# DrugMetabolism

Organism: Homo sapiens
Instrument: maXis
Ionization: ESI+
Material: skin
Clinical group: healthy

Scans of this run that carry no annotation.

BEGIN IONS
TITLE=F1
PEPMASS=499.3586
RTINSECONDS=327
499.3614 100
497.3665 13
497.2948 5
381.3017 3
496.3554 3
119.0796 2
483.3571 2
188.1001 1
399.2899 1
125.0580 1
END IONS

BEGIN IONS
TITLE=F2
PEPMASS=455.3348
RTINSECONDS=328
455.3367 100
453.3348 13
437.3343 6
452.3253 3
438.3453 2
439.3596 2
439.3273 1
441.3368 1
263.1624 1
419.3176 1
END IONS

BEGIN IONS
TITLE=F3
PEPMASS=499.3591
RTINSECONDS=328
499.3603 100
497.3719 17
497.2797 9
313.2702 6
496.3635 5
483.3684 4
481.3684 4
227.1265 4
123.0762 3
245.1365 3
END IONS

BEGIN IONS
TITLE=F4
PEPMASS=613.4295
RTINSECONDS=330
613.4274 100
611.4156 8
611.4921 3
593.4417 2
610.3901 2
611.9128 2
610.4271 2
356.0758 2
299.2591 1
611.3449 1
END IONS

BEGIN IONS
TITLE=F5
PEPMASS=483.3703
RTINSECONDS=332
481.3509 100
483.3751 39
81.0626 2
END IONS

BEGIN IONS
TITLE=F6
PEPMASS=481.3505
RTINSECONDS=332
481.3511 100
464.3751 7
479.3537 6
125.0899 4
463.3739 3
81.0635 3
478.3673 3
165.1211 3
219.1753 2
465.3963 2
END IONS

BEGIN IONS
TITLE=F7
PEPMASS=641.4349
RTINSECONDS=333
641.4370 100
639.4390 9
639.5048 7
337.1052 6
639.3747 5
325.1938 5
638.4536 5
638.5008 5
338.1129 4
326.1996 4
END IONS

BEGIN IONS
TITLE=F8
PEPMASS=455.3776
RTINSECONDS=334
453.3388 100
455.3711 76
435.3306 39
205.1523 14
189.1606 11
439.3562 11
437.3418 10
453.2905 9
257.2418 9
395.2802 7
END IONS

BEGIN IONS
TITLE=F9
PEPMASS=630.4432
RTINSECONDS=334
186.1238 100
627.4529 90
81.0257 63
117.0866 56
215.1414 56
628.4658 43
244.1625 43
425.3812 41
157.1015 41
425.3431 40
END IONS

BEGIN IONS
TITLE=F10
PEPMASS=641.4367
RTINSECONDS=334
641.4390 100
639.4495 14
325.2003 9
639.3618 6
638.4263 5
302.2069 4
117.0868 4
621.4182 4
186.1165 4
217.1044 3
END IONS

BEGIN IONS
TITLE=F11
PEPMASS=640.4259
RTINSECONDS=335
640.4230 100
337.1021 39
637.4459 30
637.5001 25
325.1953 22
637.4202 21
638.4662 18
638.5057 14
305.1675 12
387.2270 10
END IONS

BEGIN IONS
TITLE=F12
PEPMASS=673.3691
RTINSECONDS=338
670.4542 100
673.3707 81
670.9542 67
671.4513 62
407.2070 19
166.1254 7
156.0908 6
657.4805 5
175.1420 5
558.1264 5
END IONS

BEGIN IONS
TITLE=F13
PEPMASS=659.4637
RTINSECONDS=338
657.4836 100
659.4658 32
273.1857 28
244.1646 23
117.0858 22
157.0984 20
175.1297 16
656.4188 13
233.1723 13
656.4748 13
END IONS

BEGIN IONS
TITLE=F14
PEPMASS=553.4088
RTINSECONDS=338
550.6302 100
553.4092 65
551.6311 45
551.3799 16
550.3811 6
298.3462 6
195.1046 4
550.4216 4
550.4536 4
85.0970 3
END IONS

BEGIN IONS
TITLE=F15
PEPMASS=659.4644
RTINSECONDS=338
186.1227 100
657.4890 92
175.1317 52
215.1453 48
244.1677 31
117.0863 27
157.0988 25
389.2537 24
273.1891 22
656.4628 22
END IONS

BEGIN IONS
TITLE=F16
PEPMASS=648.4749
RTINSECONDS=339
337.1046 100
175.1313 28
117.0884 24
338.1042 18
137.1040 17
645.4716 14
166.1241 12
204.1527 10
233.1726 9
108.0826 9
END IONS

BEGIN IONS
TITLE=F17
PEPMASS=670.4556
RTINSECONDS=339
670.4518 100
667.4603 21
667.7928 16
668.1268 14
668.4597 13
365.1348 9
668.4025 9
668.5129 8
666.5117 7
157.1035 6
END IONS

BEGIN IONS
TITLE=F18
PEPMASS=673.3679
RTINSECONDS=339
670.9570 100
670.4525 95
671.4591 60
673.3734 18
365.1371 5
407.2080 4
423.3767 4
277.2196 4
290.1548 4
357.2200 4
END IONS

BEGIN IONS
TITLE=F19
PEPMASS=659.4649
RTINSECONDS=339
186.1227 100
657.4957 90
215.1459 78
117.0871 53
657.4519 53
175.1290 41
273.1885 38
244.1658 36
659.4617 35
389.2515 31
END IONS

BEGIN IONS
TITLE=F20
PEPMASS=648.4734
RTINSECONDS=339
337.1039 100
175.1310 49
117.0869 38
233.1741 29
137.1048 28
108.0814 26
645.4819 13
645.4417 11
118.0910 9
262.1958 9
END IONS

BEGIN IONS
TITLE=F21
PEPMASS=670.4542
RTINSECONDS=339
670.4545 100
667.4583 17
668.4880 10
668.4469 9
667.5037 7
667.7872 5
215.1418 5
233.0278 3
186.1222 3
325.1964 3
END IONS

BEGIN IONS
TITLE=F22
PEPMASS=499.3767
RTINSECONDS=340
499.3756 100
497.3665 26
381.2725 10
439.3180 8
125.0919 4
189.1132 4
219.2135 4
496.3399 4
440.3152 4
496.4280 3
END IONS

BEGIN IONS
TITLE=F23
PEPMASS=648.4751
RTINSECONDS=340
337.1049 100
117.0869 57
175.1321 46
108.0825 34
137.1047 34
233.1758 31
99.0768 19
204.1531 16
338.1097 14
115.0720 13
END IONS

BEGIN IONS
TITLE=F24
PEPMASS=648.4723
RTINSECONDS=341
337.1052 100
108.0817 46
175.1319 42
137.1045 35
117.0878 29
233.1736 26
115.0717 23
166.1248 19
204.1536 16
195.1474 12
END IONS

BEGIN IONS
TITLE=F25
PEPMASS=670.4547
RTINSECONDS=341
670.4550 100
667.4547 21
667.5045 17
667.7893 12
668.5023 12
668.1056 6
365.1367 4
668.4526 4
215.1420 3
157.1040 3
END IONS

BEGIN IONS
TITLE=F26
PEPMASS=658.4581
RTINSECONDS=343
655.4283 100
117.0872 94
655.4506 93
185.1136 85
214.1367 68
655.9363 67
215.1429 65
247.8269 62
656.4434 61
409.2635 60
END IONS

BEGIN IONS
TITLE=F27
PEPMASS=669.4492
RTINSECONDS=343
669.4500 100
667.7905 67
667.4551 53
667.5079 46
665.4998 11
666.7917 10
666.4969 10
302.2021 9
667.1168 9
667.0821 9
END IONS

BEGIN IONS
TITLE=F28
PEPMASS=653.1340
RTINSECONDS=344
337.1051 100
217.1037 27
338.1067 14
175.1306 8
218.1078 7
117.0868 7
651.4670 6
233.1752 6
166.1264 5
108.0807 5
END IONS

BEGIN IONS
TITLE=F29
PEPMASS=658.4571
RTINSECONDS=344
655.4372 100
655.9346 44
115.0702 33
656.4599 29
233.1746 26
186.1232 25
447.2902 23
438.2893 23
117.0876 21
267.1745 21
END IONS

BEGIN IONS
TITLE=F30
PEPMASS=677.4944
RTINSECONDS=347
365.1345 100
175.1315 67
117.0866 49
233.1733 41
108.0809 35
204.1525 27
137.1038 26
675.4399 25
675.4738 25
337.1043 25
END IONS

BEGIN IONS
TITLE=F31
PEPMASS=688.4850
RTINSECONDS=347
215.1432 100
244.1671 80
117.0877 77
186.1227 57
447.2957 49
389.2482 47
685.4655 44
175.1310 44
505.3319 43
233.1732 35
END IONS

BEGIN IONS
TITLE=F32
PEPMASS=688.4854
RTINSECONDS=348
186.1235 100
117.0872 80
215.1441 74
447.2931 59
273.1874 55
244.1661 54
389.2478 50
686.4448 42
563.3749 41
175.1302 40
END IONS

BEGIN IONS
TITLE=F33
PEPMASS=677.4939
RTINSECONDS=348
365.1367 100
337.1061 63
117.0866 57
175.1302 53
233.1741 47
108.0820 31
137.1044 29
204.1535 29
166.1246 28
366.1374 24
END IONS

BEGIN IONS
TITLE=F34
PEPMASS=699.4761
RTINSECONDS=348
699.4760 100
697.4758 5
186.1221 4
697.5221 3
696.5100 3
688.4796 3
696.4511 2
679.4695 2
447.2928 2
505.3308 2
END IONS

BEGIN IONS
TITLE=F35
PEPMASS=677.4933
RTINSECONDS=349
365.1348 100
204.1527 56
337.1028 54
175.1315 46
117.0875 39
366.1393 35
233.1735 32
108.0813 27
166.1265 23
137.1042 21
END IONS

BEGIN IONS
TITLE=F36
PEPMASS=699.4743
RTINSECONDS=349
699.4763 100
697.4738 4
697.4988 4
215.1441 3
696.4760 3
696.9896 3
621.4265 2
505.3375 2
697.9617 2
186.1227 2
END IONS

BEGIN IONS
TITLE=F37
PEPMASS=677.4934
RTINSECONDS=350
365.1367 100
337.1045 39
175.1314 35
233.1728 30
115.0713 24
108.0812 24
366.1384 22
137.1047 21
675.4872 17
291.2168 17
END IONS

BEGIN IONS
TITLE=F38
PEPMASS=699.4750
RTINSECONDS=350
699.4754 100
697.4641 6
697.5345 5
697.4906 5
696.5007 4
697.9692 4
337.1076 3
563.3820 3
233.1705 3
696.9783 3
END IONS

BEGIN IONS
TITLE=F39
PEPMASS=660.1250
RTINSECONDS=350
657.4925 100
658.4377 52
467.3135 44
409.2676 42
267.1743 41
658.4990 36
380.2438 33
99.0748 30
438.2772 30
247.8305 28
END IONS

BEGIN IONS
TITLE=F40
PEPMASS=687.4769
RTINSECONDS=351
684.4509 100
684.9536 67
685.4802 55
186.1215 52
117.0878 50
244.1673 48
214.1373 36
243.1587 31
185.1135 30
215.1412 30
END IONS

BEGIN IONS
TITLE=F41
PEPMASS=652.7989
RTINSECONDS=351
337.1054 100
338.1087 21
117.0894 12
215.1467 12
195.8032 10
166.1258 10
157.1193 10
137.1024 9
649.4511 9
108.0801 8
END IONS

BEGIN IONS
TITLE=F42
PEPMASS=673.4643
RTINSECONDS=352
671.4667 100
673.4671 44
200.1180 31
175.1319 24
423.3673 21
203.1249 20
115.0697 20
287.1901 19
117.0857 18
670.4420 17
END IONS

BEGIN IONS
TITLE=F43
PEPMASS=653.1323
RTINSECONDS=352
337.1051 100
338.1078 20
117.0860 11
108.0814 11
215.1485 10
166.1256 10
195.8034 9
99.0755 8
651.4557 7
175.1323 7
END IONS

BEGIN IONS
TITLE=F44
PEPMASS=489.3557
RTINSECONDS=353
489.3553 100
233.1126 65
487.3600 30
235.1282 14
234.1165 14
451.3217 5
455.3758 4
487.3102 4
431.3329 4
133.0870 4
END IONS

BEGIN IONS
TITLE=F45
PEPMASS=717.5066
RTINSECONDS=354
186.1217 100
273.1875 66
244.1653 58
447.2911 56
157.1011 55
117.0879 50
215.1443 48
715.5319 47
175.1308 47
99.0749 41
END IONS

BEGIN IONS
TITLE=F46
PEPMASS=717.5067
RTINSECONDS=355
117.0862 100
215.1435 99
244.1661 89
186.1247 87
233.1723 80
273.1878 77
447.2957 67
715.5253 66
302.2078 65
389.2545 56
END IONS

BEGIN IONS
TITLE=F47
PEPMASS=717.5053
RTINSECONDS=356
186.1221 100
117.0871 65
273.1863 53
447.2913 51
215.1436 44
715.5281 42
233.1717 40
244.1644 39
389.2510 35
157.0998 32
END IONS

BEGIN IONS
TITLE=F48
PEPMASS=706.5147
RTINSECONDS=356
365.1375 100
233.1736 100
175.1309 91
137.1034 82
108.0824 75
166.1257 64
117.0874 61
115.0714 61
262.1967 56
204.1510 52
END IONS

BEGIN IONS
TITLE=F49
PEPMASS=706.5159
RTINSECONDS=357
233.1748 100
175.1306 90
365.1360 82
204.1516 81
137.1043 78
117.0866 77
262.1964 75
166.1262 54
99.0755 52
291.2193 46
END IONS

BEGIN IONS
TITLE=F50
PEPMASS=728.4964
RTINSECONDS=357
728.4977 100
117.0870 6
233.1745 5
175.1314 5
726.0214 5
725.4780 4
726.5258 4
108.0817 4
166.1264 4
273.1866 3
END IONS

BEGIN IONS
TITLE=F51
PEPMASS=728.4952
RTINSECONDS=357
728.4968 100
175.1315 7
117.0872 6
215.1467 5
726.5213 5
233.1749 5
726.0220 5
108.0825 4
166.1258 4
724.9742 3
END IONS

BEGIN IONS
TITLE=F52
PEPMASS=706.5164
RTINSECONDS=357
175.1306 100
204.1511 61
233.1753 59
108.0817 49
365.1349 45
137.1026 43
157.1205 40
262.1956 38
166.1270 35
117.0878 34
END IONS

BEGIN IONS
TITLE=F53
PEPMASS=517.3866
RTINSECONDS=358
517.3853 100
347.1760 32
459.3003 32
261.1460 27
403.2397 22
515.3724 14
460.3026 11
173.0781 9
404.2476 7
235.0585 6
END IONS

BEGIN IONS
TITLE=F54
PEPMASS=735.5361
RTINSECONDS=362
117.0874 100
233.1735 82
175.1303 80
204.1527 60
115.0713 58
262.1947 57
137.1045 52
438.2852 46
108.0824 40
157.1206 40
END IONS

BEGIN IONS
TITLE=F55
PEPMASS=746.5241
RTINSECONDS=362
744.8385 100
302.2079 24
244.1647 20
186.1193 20
117.0883 19
215.1421 18
563.3745 17
621.4252 16
273.1863 16
175.1320 15
END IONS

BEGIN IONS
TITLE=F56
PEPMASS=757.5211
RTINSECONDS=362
757.5186 100
755.5794 12
233.1784 4
753.5521 4
235.1609 3
175.1330 3
754.4586 3
755.0435 2
438.2858 2
251.1860 2
END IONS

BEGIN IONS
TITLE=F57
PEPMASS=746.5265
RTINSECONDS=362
744.8436 100
186.1232 55
244.1643 47
215.1428 32
273.1867 26
117.0872 25
175.1320 24
157.0995 22
447.2964 20
389.2544 19
END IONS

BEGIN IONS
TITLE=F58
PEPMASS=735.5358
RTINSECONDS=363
233.1747 100
175.1325 88
117.0871 72
166.1269 44
204.1532 43
291.2175 37
99.0749 34
108.0820 33
115.0697 31
137.1030 31
END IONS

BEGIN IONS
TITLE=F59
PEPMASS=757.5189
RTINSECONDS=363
757.5183 100
755.5501 7
755.5989 6
563.3832 2
755.0539 2
215.1473 2
505.3264 2
115.0712 2
754.5594 2
445.2354 2
END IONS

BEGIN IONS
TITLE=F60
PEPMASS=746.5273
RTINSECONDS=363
744.8418 100
186.1223 87
244.1657 60
215.1438 59
273.1843 58
117.0872 43
175.1304 40
505.3363 31
447.2946 30
331.2274 29
END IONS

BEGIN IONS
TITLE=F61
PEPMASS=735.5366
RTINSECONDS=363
175.1315 100
117.0872 76
233.1737 74
108.0816 50
137.1025 43
204.1517 41
115.0708 39
166.1267 33
195.1477 28
291.2150 25
END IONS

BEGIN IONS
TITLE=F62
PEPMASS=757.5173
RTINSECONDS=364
757.5175 100
755.5446 4
755.0446 4
755.6016 3
117.0871 3
447.2941 2
273.1843 2
175.1345 2
389.2474 2
754.0203 2
END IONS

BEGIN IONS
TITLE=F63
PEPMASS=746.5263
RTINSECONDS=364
744.8441 100
244.1645 87
273.1863 82
186.1228 73
215.1430 63
302.2089 60
117.0870 51
175.1313 48
157.1019 40
389.2542 36
END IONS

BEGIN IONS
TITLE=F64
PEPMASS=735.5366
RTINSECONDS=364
175.1308 100
117.0872 59
233.1745 52
204.1522 38
262.1943 36
137.1041 34
115.0721 32
108.0812 32
99.0757 26
157.1201 25
END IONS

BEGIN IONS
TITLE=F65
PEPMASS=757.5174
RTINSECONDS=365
757.5173 100
755.5512 6
755.0408 4
755.6039 4
738.5098 2
621.4177 2
233.1720 2
505.3300 1
467.3063 1
754.5289 1
END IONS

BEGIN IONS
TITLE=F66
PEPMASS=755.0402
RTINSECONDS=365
755.0381 100
337.1029 64
753.4945 54
752.6093 50
752.5655 47
751.5600 45
751.5147 42
447.2928 41
186.1202 36
117.0886 35
END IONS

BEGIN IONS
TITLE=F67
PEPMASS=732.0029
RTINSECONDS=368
117.0867 100
137.1050 99
233.1738 98
108.0811 89
175.1308 89
166.1263 88
291.2159 69
87.0386 67
157.1184 57
215.1529 54
END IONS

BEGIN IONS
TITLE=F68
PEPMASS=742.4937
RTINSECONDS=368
742.4938 100
739.5701 35
215.1443 30
740.5723 28
740.5283 26
429.3713 23
175.1326 22
186.1222 20
273.1916 20
360.2486 18
END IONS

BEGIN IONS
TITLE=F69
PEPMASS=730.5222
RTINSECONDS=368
117.0877 100
175.1319 91
505.3363 62
233.1741 61
99.0766 56
215.1490 53
101.0930 53
166.1237 49
727.5624 43
87.0393 42
END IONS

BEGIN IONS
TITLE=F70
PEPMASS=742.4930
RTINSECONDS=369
742.4901 100
739.5660 43
740.5537 34
117.0871 33
739.5262 25
233.1743 24
108.0818 22
186.1201 22
302.2084 18
496.3336 18
END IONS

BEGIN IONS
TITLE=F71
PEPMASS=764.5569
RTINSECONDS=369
233.1741 100
117.0876 54
175.1316 50
99.0761 41
204.1553 36
291.2108 30
108.0810 29
157.1198 29
137.1024 26
761.5806 25
END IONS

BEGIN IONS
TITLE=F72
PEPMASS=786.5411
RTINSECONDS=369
786.5394 100
365.1350 16
783.5873 16
783.8657 14
784.5549 13
784.6175 13
783.5320 9
471.3197 9
784.2055 7
471.3470 7
END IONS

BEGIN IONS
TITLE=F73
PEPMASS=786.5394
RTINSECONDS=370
786.5403 100
783.8684 8
365.1377 8
784.5546 8
783.5640 8
784.6142 5
337.1052 5
784.0614 4
338.1100 3
784.2106 3
END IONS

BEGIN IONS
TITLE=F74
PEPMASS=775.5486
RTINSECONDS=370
117.0860 100
233.1747 67
186.1225 66
175.1332 60
215.1395 59
244.1648 58
505.3346 54
389.2514 51
621.4142 43
99.0759 37
END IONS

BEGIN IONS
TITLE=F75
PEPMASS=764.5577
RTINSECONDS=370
117.0879 100
233.1745 86
175.1311 80
166.1267 71
108.0811 58
204.1536 55
137.1047 51
761.5387 49
157.1212 37
291.2188 33
END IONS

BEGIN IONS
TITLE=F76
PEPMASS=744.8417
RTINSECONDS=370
744.8434 100
741.5908 21
117.0900 17
175.1325 16
742.5012 16
742.5945 13
186.1219 9
99.0717 8
108.0814 8
291.2166 7
END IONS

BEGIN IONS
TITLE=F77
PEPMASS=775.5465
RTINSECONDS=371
244.1638 100
273.1868 82
186.1222 82
117.0887 76
302.2083 69
175.1306 54
215.1424 48
331.2259 46
337.1024 43
81.0273 43
END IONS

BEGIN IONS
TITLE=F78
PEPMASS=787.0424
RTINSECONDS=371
787.0408 100
785.5316 19
783.5425 7
365.1351 6
783.5901 5
783.8773 5
784.0556 4
784.2233 4
784.5383 2
175.1354 2
END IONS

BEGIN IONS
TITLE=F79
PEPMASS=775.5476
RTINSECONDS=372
186.1230 100
273.1878 91
117.0868 75
302.2072 65
215.1447 60
244.1640 54
175.1306 47
101.0921 41
563.3794 40
447.2948 38
END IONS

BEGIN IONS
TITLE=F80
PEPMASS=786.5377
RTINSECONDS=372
786.5385 100
784.0656 5
784.5657 4
783.5410 4
783.8737 4
783.5910 3
365.1304 3
337.1047 2
784.2041 2
505.3399 2
END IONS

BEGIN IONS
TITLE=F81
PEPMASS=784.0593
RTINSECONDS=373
365.1371 100
447.2949 91
781.6263 63
621.4322 59
186.1198 59
505.3355 56
780.5258 55
173.0747 53
157.1025 51
175.1302 48
END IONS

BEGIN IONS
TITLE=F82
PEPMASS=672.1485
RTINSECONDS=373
117.0873 100
108.0817 87
137.1038 86
166.1272 81
233.1756 81
215.1531 70
186.1236 69
175.1312 66
115.0729 52
99.0749 50
END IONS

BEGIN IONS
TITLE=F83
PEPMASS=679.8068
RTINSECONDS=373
365.1367 100
337.1042 51
366.1380 18
380.2537 7
496.8298 6
338.1101 6
409.7668 6
248.1640 5
175.1291 5
117.0857 5
END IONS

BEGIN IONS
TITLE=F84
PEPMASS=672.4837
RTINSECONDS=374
233.1735 100
175.1309 95
137.1035 80
108.0833 59
166.1234 47
117.0884 44
99.0755 36
224.1694 36
669.5140 36
291.2166 33
END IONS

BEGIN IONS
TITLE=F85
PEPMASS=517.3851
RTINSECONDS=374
517.3856 100
233.1155 56
234.1168 11
235.1273 11
515.3973 10
261.1406 9
195.8042 8
108.0800 7
204.7807 7
207.1437 7
END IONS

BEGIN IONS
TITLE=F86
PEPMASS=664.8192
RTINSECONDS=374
117.0873 100
175.1306 92
233.1741 67
108.0800 44
137.1051 39
115.0722 38
166.1275 33
291.2184 29
195.1440 25
425.3167 22
END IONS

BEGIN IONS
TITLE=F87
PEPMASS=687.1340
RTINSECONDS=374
687.1365 100
117.0894 17
685.5286 12
683.5419 11
685.4890 10
685.4429 9
517.3934 9
684.4939 8
683.5012 8
175.1298 6
END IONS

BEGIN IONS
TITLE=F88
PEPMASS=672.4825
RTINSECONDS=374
108.0813 100
137.1028 81
175.1311 81
117.0876 71
215.1476 69
233.1700 48
166.1265 46
505.3402 42
195.1504 38
177.1192 34
END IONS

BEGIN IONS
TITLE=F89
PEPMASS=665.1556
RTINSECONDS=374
175.1293 100
117.0873 87
108.0813 82
663.5185 73
137.1026 64
233.1730 60
663.4559 34
204.1503 29
365.1349 27
176.1322 25
END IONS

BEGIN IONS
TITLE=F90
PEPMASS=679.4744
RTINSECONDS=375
365.1353 100
337.1029 39
366.1391 23
338.1075 9
267.1734 8
447.2922 8
438.2855 7
409.7727 6
247.8298 6
157.1006 6
END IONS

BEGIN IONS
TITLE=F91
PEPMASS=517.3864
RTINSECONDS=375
517.3889 100
233.1139 37
235.1304 19
173.0763 15
515.3851 10
234.1163 8
411.3529 8
195.8018 7
387.2388 7
195.1428 7
END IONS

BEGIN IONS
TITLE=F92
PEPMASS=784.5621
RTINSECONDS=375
365.1306 100
784.5653 94
781.6091 79
101.0914 53
233.1773 48
157.1246 40
782.6282 39
447.2914 37
273.1817 36
506.3356 36
END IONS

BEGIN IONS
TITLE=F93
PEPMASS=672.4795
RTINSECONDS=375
175.1297 100
117.0861 95
108.0816 75
215.1459 69
233.1761 59
166.1270 56
137.1020 48
195.8016 43
204.1518 33
195.1458 31
END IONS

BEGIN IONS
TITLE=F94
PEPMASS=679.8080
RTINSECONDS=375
365.1358 100
337.1046 47
366.1409 28
247.8285 12
186.1229 9
409.2736 8
338.1112 7
525.3520 6
99.0766 5
157.1192 5
END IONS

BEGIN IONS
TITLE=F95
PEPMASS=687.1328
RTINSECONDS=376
687.1382 100
117.0864 12
685.4916 10
175.1287 9
496.3265 8
685.4321 7
283.2599 7
244.1664 7
403.2712 6
87.0342 6
END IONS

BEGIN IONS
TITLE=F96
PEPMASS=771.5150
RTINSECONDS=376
771.5154 100
215.1424 49
186.1209 44
244.1674 39
117.0874 32
769.6758 26
99.0766 26
679.4580 24
621.4160 23
302.2103 23
END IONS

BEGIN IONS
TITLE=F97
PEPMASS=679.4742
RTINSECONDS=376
365.1351 100
337.1050 51
366.1403 26
409.2687 9
117.0860 8
338.1089 8
267.1739 7
325.2224 6
438.2903 6
525.3582 6
END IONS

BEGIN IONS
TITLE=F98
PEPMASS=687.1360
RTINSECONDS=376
687.1348 100
683.5237 7
685.4344 7
175.1307 6
389.2483 6
505.3383 6
87.0403 6
108.0810 5
685.5219 5
438.7907 5
END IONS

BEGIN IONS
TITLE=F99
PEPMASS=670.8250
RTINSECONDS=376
117.0867 100
166.1257 74
108.0814 68
175.1284 53
137.1023 53
425.3758 33
157.1208 33
563.3746 32
81.0247 31
505.3389 30
END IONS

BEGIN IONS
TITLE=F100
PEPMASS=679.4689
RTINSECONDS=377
365.1359 100
337.1060 45
366.1387 31
338.1132 10
247.8275 9
438.2916 8
467.3033 7
409.2663 7
447.2974 7
267.1725 6
END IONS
